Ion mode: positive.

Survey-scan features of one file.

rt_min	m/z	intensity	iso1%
0.05	145.970	9.1e0	-
0.08	201.018	8.1e0	-
0.08	263.864	6.1e0	-
0.09	185.994	1.1e1	-
0.09	184.985	7.1e0	-
0.10	143.965	1.6e1	-
0.12	142.961	1.0e1	-
0.13	185.986	1.0e1	-
0.16	118.944	9.1e0	-
0.18	102.014	7.1e0	-
0.18	163.940	5.9e0	-
0.19	107.958	7.1e0	-
0.19	130.972	2.3e1	-
0.20	117.937	1.8e1	-
0.20	135.950	1.0e1	-
0.23	100.931	6.1e0	-
0.25	114.971	1.4e1	-
0.26	258.889	1.0e1	-
0.27	186.966	1.9e1	-
0.29	142.963	1.5e1	-
0.29	159.974	1.0e1	-
0.30	130.971	2.4e1	-
0.30	158.011	7.1e0	-
0.33	111.970	6.1e0	-
0.34	112.959	7.1e0	-
0.36	143.965	2.1e1	-
0.36	139.969	1.5e1	-
0.38	102.096	1.7e1	-
0.41	155.006	1.7e1	-
0.41	114.974	1.6e1	-
0.42	128.957	2.3e1	-
0.42	185.992	1.2e1	-
0.42	201.012	1.1e1	-
0.43	158.003	8.1e0	-
0.45	155.002	1.8e1	-
0.47	139.971	1.5e1	-
0.47	182.967	1.3e1	-
0.47	158.967	4.9e1	-
0.48	139.965	1.5e1	-
0.49	135.949	9.1e0	-
0.52	128.954	1.9e1	-
0.52	201.019	7.2e0	-
0.52	130.968	2.5e1	-
0.54	155.006	1.9e1	-
0.54	142.966	1.7e1	-
0.54	159.973	7.1e0	-
0.55	143.961	1.6e1	-
0.56	145.934	1.5e1	-
0.57	102.092	1.6e1	-
0.58	186.960	2.3e1	-
0.58	163.941	9.1e0	-
0.58	111.971	6.1e0	-
0.60	130.971	2.2e1	-
0.61	139.962	1.3e1	-
0.61	135.949	8.1e0	-
0.63	201.012	6.1e0	-
0.63	158.007	1.2e1	-
0.64	145.932	1.6e1	-
0.65	128.954	1.9e1	-
0.65	135.945	1.0e1	-
0.67	112.117	7.1e0	-
0.68	146.166	2.4e1	-
0.69	130.017	3.0e1	-
0.69	582.897	2.6e1	-
0.70	869.846	3.2e1	-
0.70	753.870	2.7e1	-
0.70	727.879	2.2e1	-
0.70	703.803	2.0e1	-
0.70	499.896	2.0e1	-
0.70	867.835	1.3e1	-
0.70	101.025	7.9e0	-
0.71	215.919	4.5e1	-
0.71	528.890	4.4e1	-
0.71	242.004	3.6e1	-
0.71	272.952	3.0e1	-
0.71	241.008	2.1e1	-
0.71	468.921	1.7e1	-
0.71	469.921	1.6e1	-
0.71	699.858	1.2e1	-
0.71	168.050	1.0e1	-
0.72	147.055	4.4e1	-
0.72	301.905	3.5e1	-
0.72	133.003	2.3e1	-
0.72	156.019	2.0e1	-
0.72	232.925	1.9e1	-
0.73	263.940	3.8e1	-
0.73	445.836	3.0e1	-
0.73	152.042	2.9e1	-
0.73	244.878	2.6e1	-
0.73	172.067	2.2e1	-
0.74	151.953	1.8e1	-
0.79	1256.430	4.8e1	-
0.79	1170.478	3.8e1	-
0.83	133.063	3.9e1	-
0.83	176.896	3.6e1	-
0.86	118.091	4.1e1	-
0.86	173.021	1.0e1	-
0.88	220.037	1.2e1	-
0.90	202.958	1.9e1	-
0.92	161.094	5.0e1	-
0.93	189.044	3.5e1	-
0.93	134.048	3.0e1	-
0.94	883.759	5.0e1	-
0.94	115.040	4.3e1	-
0.94	143.039	1.9e1	-
0.94	120.067	1.4e1	-
0.95	1189.433	5.1e1	-
0.95	225.025	2.0e1	-
0.95	526.160	1.5e1	-
0.96	337.092	4.2e1	-
0.96	414.049	3.5e1	-
0.96	673.181	3.6e1	-
0.97	805.184	3.2e1	-
0.97	776.117	3.1e1	-
0.97	306.013	2.5e1	-
0.99	465.067	8.1e0	-
1.00	460.209	4.4e1	-
1.00	501.043	2.3e1	-
1.00	494.027	2.1e1	-
1.00	133.058	8.1e0	-
1.01	138.059	3.0e1	-
1.01	368.002	1.6e1	-
1.02	495.027	4.1e1	-
1.02	321.969	2.5e1	-
1.04	157.014	3.5e1	-
1.05	115.039	2.1e1	-
1.06	261.047	3.2e1	-
1.06	141.960	2.2e1	-
1.06	102.093	1.3e1	-
1.07	205.954	2.4e1	-
1.07	395.011	1.5e1	-
1.07	277.126	9.6e0	-
1.08	115.043	2.3e1	-
1.08	159.951	9.1e0	-
1.09	145.054	9.1e0	-
1.10	277.038	4.7e1	-
1.10	324.002	1.3e1	-
1.11	133.062	7.0e0	-
1.12	146.091	1.2e1	-
1.12	102.055	7.1e0	-
1.12	393.987	2.8e1	-
1.12	143.037	2.2e1	-
1.12	495.032	1.6e1	-
1.12	335.986	6.2e0	-
1.13	229.975	1.8e1	-
1.14	139.044	3.0e1	-
1.14	102.089	1.4e1	-
1.14	171.023	6.1e0	-
1.15	325.044	3.2e1	-
1.16	143.962	8.3e0	-
1.17	130.053	1.8e1	-
1.18	157.016	2.5e1	-
1.18	193.929	1.2e1	-
1.18	101.029	1.1e1	-
1.18	380.019	6.1e0	-
1.18	116.071	8.1e0	-
1.19	104.107	4.9e1	-
1.19	358.954	8.1e0	-
1.20	130.971	1.7e1	-
1.20	102.094	1.7e1	-
1.21	131.037	7.1e0	-
1.22	148.064	3.0e1	-
1.23	159.978	6.1e0	-
1.24	281.052	7.9e0	-
1.27	128.955	1.4e1	-
1.27	119.087	7.6e0	-
1.29	169.995	1.9e1	-
1.29	115.042	3.8e1	-
1.29	241.985	1.6e1	-
1.29	101.026	1.6e1	-
1.29	129.023	1.2e1	-
1.29	134.047	9.1e0	-
1.30	308.097	3.0e1	-
1.30	112.052	2.7e1	-
1.31	113.966	2.7e1	-
1.31	124.043	2.5e1	-
1.31	145.968	1.7e1	-
1.33	107.073	6.1e0	-
1.34	462.989	2.7e1	-
1.34	143.963	1.2e1	-
1.34	123.009	9.2e0	-
1.35	222.064	2.4e1	-
1.35	130.972	1.7e1	-
1.35	147.072	7.1e0	-
1.36	130.052	1.0e1	-
1.36	187.034	9.1e0	-
1.37	102.059	6.1e0	-
1.39	322.087	2.4e1	-
1.39	465.005	1.3e1	-
1.40	465.982	2.2e1	-
1.40	269.973	1.2e1	-
1.41	104.055	2.6e1	-
1.42	322.587	6.1e0	-
1.43	158.967	2.0e1	-
1.43	261.058	1.4e1	-
1.44	115.044	1.0e1	-
1.45	143.961	1.0e1	-
1.46	148.063	1.9e1	-
1.46	285.948	1.5e1	-
1.47	281.993	8.1e0	-
1.47	213.011	7.1e0	-
1.47	114.025	6.1e0	-
1.48	433.985	1.7e1	-
1.49	187.113	2.8e1	-
1.49	874.948	2.4e1	-
1.49	347.979	1.3e1	-
1.49	116.070	1.0e1	-
1.50	263.964	2.7e1	-
1.50	193.042	2.5e1	-
1.50	391.012	1.0e1	-
1.51	229.160	5.0e1	-
1.51	442.978	3.5e1	-
1.51	348.079	3.5e1	-
1.51	287.981	3.0e1	-
1.51	175.111	1.0e1	-
1.51	201.963	2.4e1	-
1.51	102.093	1.9e1	-
1.53	188.094	2.2e1	-
1.53	322.590	1.7e1	-
1.55	153.046	1.0e1	-
1.55	114.970	7.8e0	-
1.56	130.969	1.8e1	-
1.58	145.956	9.1e0	-
1.60	139.962	6.1e0	-
1.62	113.969	2.9e1	-
1.62	160.111	9.1e0	-
1.63	111.030	5.6e0	-
1.64	292.141	1.3e1	-
1.65	117.946	7.1e0	-
1.66	113.965	2.7e1	-
1.66	514.129	1.7e1	-
1.66	145.934	8.2e0	-
1.66	111.009	5.3e0	-
1.67	166.066	3.0e1	-
1.67	158.962	2.9e1	-
1.67	385.095	1.0e1	-
1.67	114.974	8.6e0	-
1.68	143.961	1.4e1	-
1.68	157.019	7.9e0	-
1.68	210.936	6.1e0	-
1.69	323.089	1.9e1	-
1.69	121.067	1.8e1	-
1.69	278.566	1.0e1	-
1.70	128.960	2.3e1	-
1.70	139.009	1.6e1	-
1.71	130.966	2.4e1	-
1.71	229.974	8.1e0	-
1.72	514.144	2.1e1	-
1.72	155.009	2.0e1	-
1.72	115.046	6.1e0	-
1.72	140.960	5.2e0	-
1.74	330.068	5.0e1	-
1.74	157.015	7.1e0	-
1.75	114.973	8.5e0	-
1.75	182.972	7.1e0	-
1.76	158.967	4.1e1	-
1.78	323.094	1.5e1	-
1.78	261.052	6.1e0	-
1.81	118.940	5.8e0	-
1.81	396.036	5.3e0	-
1.82	130.971	2.1e1	-
1.83	155.005	1.9e1	-
1.83	195.921	6.1e0	-
1.84	129.016	8.8e0	-
1.85	113.969	2.9e1	-
1.87	166.065	4.5e1	-
1.87	355.076	3.8e1	-
1.87	229.154	3.8e1	-
1.87	308.590	1.2e1	-
1.87	612.086	1.1e1	-
1.87	243.040	9.1e0	-
1.87	230.162	9.0e0	-
1.88	355.083	4.4e1	-
1.88	130.053	4.3e1	-
1.88	615.166	3.8e1	18
1.88	189.961	3.5e1	-
1.88	119.053	3.2e1	-
1.88	538.130	3.1e1	-
1.89	219.061	2.4e1	-
1.89	159.033	1.9e1	-
1.89	139.013	6.1e0	-
1.90	143.124	8.1e0	-
1.90	191.057	7.1e0	-
1.90	102.023	6.9e0	-
1.92	189.129	2.2e1	-
1.92	142.055	1.2e1	-
1.93	169.017	3.6e1	-
1.93	128.952	2.3e1	-
1.94	205.038	3.1e1	-
1.94	130.971	2.1e1	-
1.98	102.092	1.3e1	-
1.98	120.083	6.7e0	-
1.99	142.963	1.0e1	-
2.00	702.140	1.6e1	-
2.00	169.013	9.2e0	-
2.00	114.976	8.1e0	-
2.01	145.938	8.1e0	-
2.04	116.073	2.7e1	-
2.04	134.112	9.3e0	-
2.04	145.054	6.1e0	-
2.06	241.163	1.6e1	-
2.06	307.090	1.5e1	-
2.08	185.986	1.3e1	-
2.09	158.014	1.1e1	-
2.09	117.931	8.1e0	-
2.10	261.148	3.2e1	-
2.10	128.956	3.0e1	-
2.13	100.510	6.1e0	-
2.15	145.058	6.1e0	-
2.16	111.023	1.6e1	-
2.16	202.956	1.0e1	-
2.16	102.018	6.1e0	-
2.16	114.972	1.1e1	-
2.16	139.963	6.1e0	-
2.17	155.005	2.1e1	-
2.18	111.985	7.1e0	-
2.18	110.017	6.1e0	-
2.19	261.151	3.5e1	-
2.19	145.047	6.1e0	-
2.20	481.120	1.3e1	-
2.20	268.110	9.1e0	-
2.22	139.032	8.1e0	-
2.22	185.990	8.1e0	-
2.23	186.966	2.2e1	-
2.23	130.011	8.3e0	-
2.24	111.023	1.5e1	-
2.27	145.926	6.3e0	-
2.27	143.957	1.3e1	-
2.27	194.133	6.1e0	-
2.28	100.509	6.1e0	-
2.31	114.970	9.1e0	-
2.31	139.967	7.5e0	-
2.32	268.103	6.1e0	-
2.33	107.076	6.8e0	-
2.33	128.953	2.6e1	-
2.33	158.011	1.4e1	-
2.33	388.230	1.3e1	-
2.34	143.963	1.0e1	-
2.35	115.970	1.1e1	-
2.36	102.094	2.0e1	-
2.38	166.086	1.0e1	-
2.38	128.955	3.4e1	-
2.39	100.512	7.8e0	-
2.40	158.003	1.3e1	-
2.41	179.052	1.7e1	-
2.41	459.218	9.1e0	-
2.41	159.963	7.5e0	-
2.43	112.961	9.1e0	-
2.44	186.961	1.8e1	-
2.44	130.010	7.1e0	-
2.45	158.009	1.8e1	-
2.45	111.019	1.7e1	-
2.45	110.019	9.1e0	-
2.47	156.969	6.8e0	-
2.48	112.965	8.1e0	-
2.50	111.984	6.1e0	-
2.51	116.071	1.0e1	-
2.51	100.508	6.1e0	-
2.51	112.962	6.1e0	-
2.52	318.182	1.3e1	-
2.52	139.962	7.1e0	-
2.54	131.050	4.9e1	-
2.54	145.934	1.3e1	-
2.54	120.034	1.0e1	-
2.55	103.057	4.1e1	-
2.55	107.060	2.0e1	-
2.56	130.967	2.9e1	-
2.56	100.512	8.1e0	-
2.58	137.060	2.3e1	-
2.59	186.959	1.9e1	-
2.59	102.097	1.5e1	-
2.59	102.026	9.1e0	-
2.60	338.113	2.4e1	-
2.60	201.007	1.0e1	-
2.60	375.195	1.0e1	-
2.63	112.951	6.1e0	-
2.64	114.975	8.1e0	-
2.65	371.011	2.3e1	-
2.65	159.969	1.1e1	-
2.65	145.934	9.3e0	-
2.66	261.048	2.6e1	-
2.66	117.103	6.1e0	-
2.66	202.956	6.1e0	-
2.66	155.005	2.4e1	-
2.66	154.965	5.4e0	-
2.68	120.086	8.1e0	-
2.71	308.094	4.9e1	-
2.71	142.961	6.7e0	-
2.71	195.916	6.1e0	-
2.72	186.962	2.0e1	-
2.73	516.205	9.1e0	-
2.73	142.972	9.0e0	-
2.73	100.505	8.1e0	-
2.73	166.086	7.1e0	-
2.74	201.128	1.7e1	-
2.75	158.084	1.1e1	-
2.77	308.099	4.9e1	-
2.77	242.155	1.3e1	-
2.78	159.036	3.7e1	-
2.78	259.046	2.4e1	-
